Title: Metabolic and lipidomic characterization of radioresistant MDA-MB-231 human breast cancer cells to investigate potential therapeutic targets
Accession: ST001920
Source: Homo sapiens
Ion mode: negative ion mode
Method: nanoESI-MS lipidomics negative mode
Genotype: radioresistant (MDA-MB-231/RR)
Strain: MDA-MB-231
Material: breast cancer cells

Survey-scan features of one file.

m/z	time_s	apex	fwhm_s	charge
606.4	49	5.8e3	5	-
632.2	49	5.4e3	12	-
597.2	49	4.3e3	8	-
1067.7	49	3.6e3	12	-
1065.6	49	3.2e3	3	-
583.5	49	5.1e3	2	-
551.1	49	4.4e3	8	-
556.6	49	3.2e3	3	-
605.9	49	3.4e3	3	-
762.3	49	3.3e3	9	-
533.8	49	3.0e3	2	-
639.9	49	4.1e3	10	-
1038.9	49	3.2e3	10	-
889.6	49	3.1e3	3	-
608.2	49	7.3e3	5	-
588.0	49	6.6e3	13	-
718.5	49	6.4e3	5	-
808.6	49	5.0e3	3	-
580.1	49	4.9e3	5	-
595.7	49	4.2e3	3	-
775.5	49	3.9e3	9	-
820.4	49	3.4e3	5	1
508.1	49	3.2e3	11	-
831.4	49	3.1e3	3	-
642.0	49	3.0e3	9	-
612.5	49	6.5e3	25	-
789.6	49	6.2e3	4	-
588.3	49	4.3e3	2	-
722.5	49	3.1e3	5	-
611.3	49	7.1e3	16	-
578.2	49	6.6e3	3	-
580.7	49	4.9e3	3	-
1040.4	49	3.9e3	5	-
510.7	49	3.9e3	1	-
1067.0	49	3.6e3	2	-
617.7	49	3.1e3	5	-
582.8	49	7.2e3	4	-
539.1	49	6.6e3	2	-
607.3	49	6.0e3	3	-
833.6	49	3.7e3	6	-
864.5	49	2.9e3	6	1
618.2	50	4.6e3	9	-
630.5	50	4.4e3	2	-
592.6	50	4.0e3	2	-
634.2	50	3.2e3	1	-
833.4	50	3.2e3	5	-
641.1	50	3.0e3	16	-
1085.9	50	2.9e3	3	-
1068.7	50	4.7e3	11	-
792.5	50	3.0e3	7	-
568.2	50	6.3e3	5	-
613.0	50	5.7e3	1	-
630.2	50	4.4e3	8	-
622.0	50	3.3e3	5	-
638.2	50	2.9e3	7	-
616.2	50	6.7e3	2	-
1030.5	50	2.9e3	6	-
747.7	50	7.1e3	2	-
595.0	50	6.2e3	5	-
539.0	50	5.9e3	5	-
613.9	50	5.5e3	13	-
775.6	50	3.9e3	9	-
570.2	50	3.1e3	5	-
1086.2	50	3.0e3	9	-
509.0	50	6.0e3	6	-
617.0	50	4.9e3	4	-
593.4	50	4.7e3	4	-
534.3	50	3.9e3	1	-
591.5	50	2.9e3	2	-
819.7	50	2.9e3	1	-
613.1	50	5.9e3	9	-
632.8	50	4.4e3	11	-
549.9	50	4.3e3	4	-
558.8	50	7.3e3	5	-
759.2	50	5.1e3	4	-
591.3	50	4.1e3	5	-
810.4	50	3.8e3	10	-
590.1	51	6.6e3	9	-
615.4	51	4.6e3	5	-
719.6	51	4.6e3	6	-
589.4	51	4.1e3	1	-
1068.4	51	3.9e3	5	1
749.6	51	3.7e3	9	-
588.4	51	4.7e3	4	-
1066.8	51	4.0e3	9	-
831.4	51	3.9e3	4	-
605.0	51	3.2e3	7	-
819.1	51	2.9e3	2	-
760.6	51	7.0e3	6	1
887.5	51	4.8e3	2	1
538.4	51	4.2e3	2	-
575.6	51	4.0e3	1	-
630.8	51	3.9e3	2	-
1086.4	51	3.5e3	4	-
600.4	51	3.3e3	3	-
774.6	51	3.3e3	8	-
775.7	51	3.1e3	3	-
538.2	51	5.6e3	13	-
582.1	51	4.9e3	4	-
863.6	51	4.2e3	5	-
